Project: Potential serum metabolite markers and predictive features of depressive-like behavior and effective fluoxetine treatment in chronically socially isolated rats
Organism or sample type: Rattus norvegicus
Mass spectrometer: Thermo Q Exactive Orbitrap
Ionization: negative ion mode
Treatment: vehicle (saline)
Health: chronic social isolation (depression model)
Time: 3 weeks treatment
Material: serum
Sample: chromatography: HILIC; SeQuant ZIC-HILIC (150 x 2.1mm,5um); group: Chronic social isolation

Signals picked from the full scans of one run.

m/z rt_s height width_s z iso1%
182.0315 232 8.2e4 36 - -
115.0221 232 6.9e4 49 - -
144.0677 232 6.6e4 16 - -
257.0782 232 6.3e4 13 - -
274.0741 232 6.1e4 16 - -
243.0670 232 3.8e4 13 - -
357.0826 232 2.3e4 16 - -
204.0130 232 2.0e4 13 - -
146.0292 232 2.0e4 13 - -
886.5531 232 1.8e4 20 - -
170.0469 232 1.7e4 13 - -
118.0061 232 1.5e4 43 - -
165.9069 232 1.3e4 36 - -
127.0163 232 8.1e3 13 - -
203.9977 235 2.7e5 23 1 7
244.0635 235 1.5e5 16 - -
230.0130 235 1.2e5 23 1 10
372.1774 235 6.9e4 23 - -
248.0775 235 5.8e4 13 - -
248.9218 235 5.3e4 23 - -
181.0185 235 5.0e4 20 - -
276.0771 235 4.9e4 20 - -
196.0457 235 4.5e4 20 - -
238.0490 235 2.3e4 13 - -
223.0092 235 2.1e4 19 - -
173.0270 235 2.1e4 26 - -
249.0074 235 1.7e4 13 - -
292.0860 235 1.6e4 23 - -
161.0273 235 1.2e4 43 - -
259.0629 235 1.1e4 20 - -
281.0875 235 7.5e3 29 - -
216.0565 238 4.3e5 33 - -
265.0676 238 4.2e5 13 1 8
186.0463 238 3.8e5 36 1 8
277.0734 238 2.1e5 23 1 7
246.0667 238 1.9e5 23 - -
347.0844 238 1.5e5 13 - -
245.0474 238 1.0e5 26 1 8
202.0728 238 9.4e4 16 - -
233.0127 238 4.7e4 20 - -
408.1512 238 3.8e4 23 - -
261.0785 238 3.5e4 33 - -
279.0266 238 3.5e4 20 - -
85.0299 238 3.4e4 20 - -
307.0841 238 3.4e4 20 - -
275.0577 238 3.3e4 26 - -
231.0683 238 3.1e4 33 - -
221.0783 238 2.7e4 16 - -
305.0682 238 2.3e4 19 - -
167.0238 238 2.3e4 23 - -
439.2249 238 2.3e4 20 - -
244.0511 238 2.2e4 16 - -
89.0124 238 1.9e4 49 - -
231.9437 238 1.9e4 16 - -
857.5188 238 1.8e4 36 1 81
114.0257 238 1.8e4 53 - -
110.0010 238 1.6e4 26 - -
121.0056 238 1.3e4 43 - -
251.0038 238 1.2e4 29 - -
302.0149 238 1.2e4 16 - -
226.0574 238 9.3e3 29 - -
297.0615 238 9.2e3 23 - -
239.9975 242 3.4e5 19 1 12
233.0839 242 1.7e5 13 - -
160.0413 242 6.7e4 23 - -
286.1407 242 5.3e4 16 - -
137.0368 242 4.8e4 19 - -
263.0940 242 4.1e4 13 - -
201.0582 242 3.5e4 36 - -
358.0778 242 3.3e4 13 - -
124.9852 242 3.3e4 16 - -
89.0142 242 3.3e4 63 - -
295.0820 242 3.2e4 16 - -
260.0022 242 2.6e4 19 - -
321.1010 242 2.0e4 13 - -
637.3956 242 1.9e4 23 - -
255.9924 242 1.9e4 19 - -
291.0890 242 1.7e4 20 - -
273.0420 242 1.7e4 36 - -
180.0130 242 1.4e4 16 - -
160.9363 242 1.2e4 29 - -
149.0351 242 1.1e4 39 - -
124.0416 242 7.4e3 13 - -
241.8992 245 2.2e5 13 - -
62.9853 245 1.2e5 19 - -
243.8992 245 7.9e4 19 - -
161.9146 245 5.4e4 16 - -
181.9960 245 4.8e4 13 - -
162.9409 245 4.7e4 23 - -
419.2567 245 4.4e4 26 - -
214.8805 245 4.3e4 23 - -
245.8948 245 4.1e4 19 - -
277.0557 245 3.9e4 13 - -
195.9065 245 3.8e4 13 - -
103.9212 245 3.4e4 13 - -
275.0164 245 3.1e4 16 - -
341.0810 245 2.2e4 16 - -
378.0323 245 2.0e4 26 - -
116.9222 245 1.5e4 29 - -
351.0535 245 9.1e3 20 - -
161.0021 245 7.6e3 13 - -
346.0778 248 1.8e5 13 - -
220.0466 248 1.3e5 16 - -
255.0180 248 8.6e4 16 - -
241.9768 248 5.4e4 16 - -
583.2669 248 5.2e4 29 1 27
225.0443 248 5.1e4 16 - -
250.0755 248 4.6e4 16 - -
222.9921 248 3.9e4 10 - -
343.9692 248 2.5e4 13 - -
306.1014 248 2.4e4 33 - -
375.0867 248 2.2e4 20 - -
461.0968 248 1.5e4 33 - -
190.0527 248 1.1e4 36 - -
116.0447 248 1.0e4 33 - -
283.0822 251 3.9e5 16 1 14
89.0223 251 2.9e5 56 - -
71.0139 251 8.0e4 59 - -
232.0078 251 1.5e4 33 - -
111.0214 251 1.2e4 36 - -
174.0027 251 1.1e4 29 - -
135.0464 255 1.6e5 23 1 8
185.0229 255 1.1e5 20 - -
105.0203 255 5.7e4 10 - -
172.0625 255 4.7e4 23 - -
239.0776 255 4.5e4 36 - -
187.0199 255 3.7e4 20 - -
135.0283 255 2.7e4 26 - -
415.2253 255 2.1e4 26 - -
204.0131 255 2.0e4 13 - -
157.0153 255 1.8e4 26 - -
176.9945 255 1.3e4 13 - -
417.2415 255 1.0e4 20 - -
380.1745 255 9.7e3 16 - -
130.0238 255 8.9e3 16 - -
282.9360 255 8.7e3 20 - -
145.0323 255 8.4e3 13 - -
280.9391 255 8.3e3 17 - -
117.9301 255 7.8e3 39 - -
179.0358 258 1.5e5 30 1 11
303.0720 258 7.6e4 20 1 18
89.0473 258 7.2e4 10 - -
90.0311 258 3.3e4 30 - -
758.2891 258 2.4e4 16 - -
166.0518 258 2.0e4 56 - -
609.3652 258 1.9e4 16 - -
92.9286 258 1.6e4 17 - -
195.0339 258 1.4e4 43 - -
187.0983 258 1.4e4 36 - -
201.0389 258 9.2e3 13 - -
99.0461 258 8.8e3 36 - -
173.9874 258 8.6e3 13 - -
512.2684 261 1.1e5 17 1 31
398.1011 261 6.8e4 20 1 22
314.0817 261 6.2e4 13 - -
391.2256 261 4.9e4 20 1 27
341.1173 261 2.6e4 10 - -
405.2130 261 2.4e4 26 - -
716.2787 261 1.8e4 20 - -
146.9842 261 1.2e4 13 - -
249.0364 261 1.1e4 20 - -
194.0827 261 9.3e3 13 - -
145.0782 264 3.2e5 16 1 9
117.0207 264 3.1e5 50 - -
142.0520 264 1.8e5 30 - -
251.0861 264 1.4e5 16 - -
155.0030 264 9.4e4 16 - -
140.0113 264 8.2e4 13 - -
89.0025 264 7.1e4 66 - -
377.1454 264 4.4e4 17 - -
218.9972 264 3.8e4 16 - -
231.0987 264 3.3e4 16 - -
157.0132 264 3.2e4 36 - -
236.0964 264 2.7e4 13 - -
195.0603 264 2.4e4 16 - -
100.0412 264 2.0e4 13 - -
172.0373 264 1.9e4 13 - -
733.2820 264 1.8e4 20 - -
91.0043 268 3.4e5 33 - -
227.9976 268 1.6e5 20 1 9
390.0678 268 8.7e4 20 - -
297.1190 268 8.6e4 17 - -
202.0414 268 7.6e4 47 - -
711.3003 268 6.5e4 20 1 56
233.0477 268 6.5e4 43 - -
335.1347 268 5.5e4 20 - -
296.9796 268 5.5e4 17 - -
93.0101 268 4.0e4 40 - -
89.0034 268 4.0e4 26 - -
287.0902 268 3.8e4 17 - -
363.0488 268 3.2e4 17 - -
611.1109 268 2.2e4 30 - -
203.0376 271 2.7e5 47 1 8
176.0572 271 1.6e5 20 - -
677.1057 271 9.0e4 17 1 28
225.9856 271 6.7e4 17 - -
209.0674 271 6.0e4 43 - -
303.0179 271 4.6e4 20 - -
232.0511 271 2.4e4 30 - -
132.9014 271 2.1e4 33 - -
446.9937 275 3.4e5 30 - -
496.2736 275 2.1e5 33 1 28
79.9564 275 1.2e5 17 - -
399.0505 275 1.0e5 20 - -
709.2839 275 7.8e4 27 1 48
677.0308 275 7.1e4 27 - -
548.1442 275 5.0e4 13 - -
74.6773 275 4.6e4 13 - -
229.0487 275 3.6e4 13 - -
441.0069 275 3.1e4 13 - -
389.0661 275 3.1e4 17 - -
581.3330 275 2.4e4 30 - -
483.1192 275 2.4e4 13 - -
398.9357 275 2.3e4 30 - -
267.0721 275 1.9e4 20 - -
179.8835 275 1.5e4 27 - -
324.0159 275 1.2e4 23 - -
221.0130 275 1.1e4 56 - -
212.0119 278 2.0e5 23 - -
638.0220 278 1.4e5 20 1 27
212.0840 278 5.6e4 17 - -
470.0692 278 5.5e4 27 - -
211.9835 278 5.5e4 23 - -
388.0344 278 4.7e4 23 - -
79.9550 278 4.4e4 23 - -
491.0801 278 2.9e4 20 - -
718.5212 278 2.9e4 27 - -
151.0410 278 2.5e4 33 - -
660.0041 278 2.1e4 23 - -
164.8919 278 2.0e4 66 - -
145.0154 278 1.6e4 27 - -
89.0419 278 1.5e4 26 - -
89.0070 278 1.3e4 126 - -
618.2232 278 1.2e4 27 - -
278.0700 278 1.1e4 33 - -
655.0484 281 4.3e5 20 1 31
442.0383 281 4.0e5 20 1 20
134.8959 281 3.5e5 40 - -
132.0466 281 3.0e5 20 - -
229.9766 281 2.3e5 20 1 11
79.9571 281 2.2e5 20 - -
160.8430 281 1.2e5 23 - -
162.8401 281 1.1e5 23 - -
136.8928 281 8.6e4 40 - -
80.9656 281 7.9e4 20 - -
188.9504 281 7.9e4 110 - -
345.0552 281 7.7e4 20 - -
327.0445 281 5.2e4 20 - -
135.8959 281 4.0e4 40 - -
164.8370 281 3.8e4 23 - -
210.9947 281 3.2e4 17 - -
504.9686 281 2.9e4 13 - -
163.9093 281 2.4e4 83 - -
169.8349 281 2.4e4 20 - -
498.1007 281 2.3e4 20 - -
218.0359 281 2.2e4 27 - -
167.8376 281 1.8e4 23 - -
125.8744 281 1.7e4 30 - -
233.1547 281 1.6e4 67 - -
77.0391 281 1.3e4 17 - -
137.8930 281 1.2e4 56 - -
145.9247 281 1.1e4 43 - -
219.0324 284 5.5e4 37 - -
279.9895 284 4.0e4 27 - -
212.0877 284 3.8e4 20 - -
211.9743 284 3.1e4 23 - -
445.0018 284 3.1e4 17 - -
152.0364 284 3.0e4 20 - -
108.0467 284 2.9e4 23 - -
678.0341 284 2.7e4 20 - -
311.9275 284 2.2e4 27 - -
541.1610 284 2.1e4 17 - -
144.9608 284 1.2e4 73 - -
137.0368 288 3.2e5 13 1 11
431.0766 288 9.0e4 17 - -
447.9968 288 5.1e4 30 - -
350.0453 288 4.1e4 13 - -
93.0466 288 3.4e4 10 - -
448.9889 288 2.5e4 13 - -
242.0131 288 2.2e4 17 - -
168.0159 288 2.2e4 80 - -
506.1326 288 1.7e4 23 - -
150.9926 288 1.1e4 73 - -
387.0504 291 8.2e4 17 - -
299.0772 291 6.4e4 20 - -
269.9609 291 4.3e4 17 - -
462.9677 291 4.0e4 30 - -
206.0135 291 3.3e4 13 - -
340.0110 291 2.7e4 33 - -
567.3174 291 1.9e4 17 - -
271.9576 291 1.5e4 33 - -
380.1744 291 7.7e3 27 - -
218.0674 295 3.9e5 17 - -
134.0485 295 1.9e5 20 - -
296.9797 295 1.2e5 13 - -
294.1018 295 7.4e4 20 - -
246.9917 295 6.1e4 20 - -
173.0576 295 4.8e4 17 - -
293.1243 295 3.7e4 20 - -
409.0327 295 2.8e4 10 - -
201.0355 295 1.8e4 37 - -
174.0375 295 9.8e3 17 - -
129.0570 298 2.6e5 20 - -
130.0522 298 8.8e4 43 - -
133.0519 298 7.4e4 140 - -
199.0386 298 6.2e4 17 - -
138.0320 298 4.0e4 23 - -
115.0050 298 3.0e4 23 - -
253.0930 298 1.9e4 27 - -
105.0240 298 1.7e4 23 - -
261.0785 298 1.6e4 17 - -
277.0736 298 1.5e4 30 - -
353.1999 298 1.4e4 40 - -
405.2130 298 1.3e4 50 - -
277.0830 298 1.2e4 13 - -
204.0129 298 1.2e4 30 - -
233.0283 298 1.2e4 57 - -
246.0668 298 1.1e4 13 - -
99.0097 298 9.3e3 27 - -
71.0139 301 1.1e5 37 - -
254.9710 301 5.9e4 13 - -
248.0775 301 3.2e4 23 - -
259.0182 301 2.6e4 17 - -
263.0580 301 2.4e4 23 - -
255.0720 301 2.0e4 13 - -
439.1608 301 1.7e4 17 - -
204.0882 301 1.5e4 67 - -
260.0020 301 1.3e4 27 - -
269.0878 301 1.1e4 20 - -
247.0435 301 1.1e4 27 - -
185.0229 304 2.7e5 27 1 6
230.9971 304 2.4e5 23 - -
195.0517 304 1.4e5 37 - -
323.0706 304 6.8e4 23 - -
239.0775 304 6.7e4 20 - -
247.0632 304 6.0e4 20 - -
131.0361 304 5.7e4 30 - -
176.0184 304 5.1e4 20 - -
553.3013 304 4.2e4 23 1 28
205.0723 304 3.3e4 30 - -
63.7466 304 3.1e4 20 - -
189.9978 304 3.0e4 43 - -
386.0665 304 1.9e4 17 - -
188.0030 304 1.8e4 13 - -
119.0405 304 1.4e4 23 - -
112.0417 304 1.1e4 23 - -
162.0240 304 1.1e4 17 - -
143.0361 304 1.0e4 27 - -
172.0625 304 8.5e3 23 - -
146.9671 308 7.6e4 33 - -
212.0417 308 4.3e4 23 - -
168.9821 308 9.8e3 23 - -
143.0836 308 7.7e3 13 - -
335.1096 311 2.1e5 13 1 11
351.1045 311 9.0e4 17 - -
458.0874 311 8.7e4 17 1 18
365.1200 311 3.5e4 17 - -
138.0320 311 3.2e4 30 - -
145.0630 311 2.5e4 17 - -
406.9823 311 1.9e4 13 - -
155.0474 311 1.6e4 17 - -
232.0830 311 1.5e4 23 - -
119.0265 311 9.9e3 30 - -
167.0358 311 9.0e3 27 - -
330.0919 311 8.1e3 13 - -
126.0322 311 7.7e3 30 - -
187.0619 311 7.4e3 27 - -
91.0043 314 3.8e5 27 1 2
245.1144 314 3.6e5 20 1 10
167.0570 314 3.5e5 17 1 7
219.0686 314 2.3e5 17 - -
251.0946 314 1.6e5 13 - -
235.0634 314 1.2e5 17 - -
132.0315 314 1.1e5 20 - -
211.0829 314 8.0e4 17 - -
119.9483 314 7.2e4 37 - -
250.0682 314 6.2e4 17 - -
411.1075 314 5.6e4 20 - -
218.0722 314 5.5e4 17 - -
92.9287 314 5.3e4 33 - -
265.0828 314 5.2e4 17 - -
305.0336 314 5.0e4 20 - -
94.9258 314 4.2e4 30 - -
249.0788 314 4.0e4 20 - -
433.1576 314 3.5e4 13 - -
234.0670 314 3.2e4 13 - -
220.9766 314 2.9e4 30 - -
186.0416 314 2.8e4 23 - -
308.1095 314 2.6e4 20 - -
125.0733 314 2.3e4 17 - -
281.0904 314 2.2e4 13 - -
204.0518 314 2.2e4 20 - -
269.1142 314 2.0e4 20 - -
309.1740 314 1.9e4 57 - -
417.1763 314 1.9e4 30 - -
272.0501 314 1.9e4 17 - -
279.0891 314 1.7e4 17 - -
378.1589 314 1.6e4 33 - -
176.9945 314 1.4e4 37 - -
255.0882 314 1.4e4 30 - -
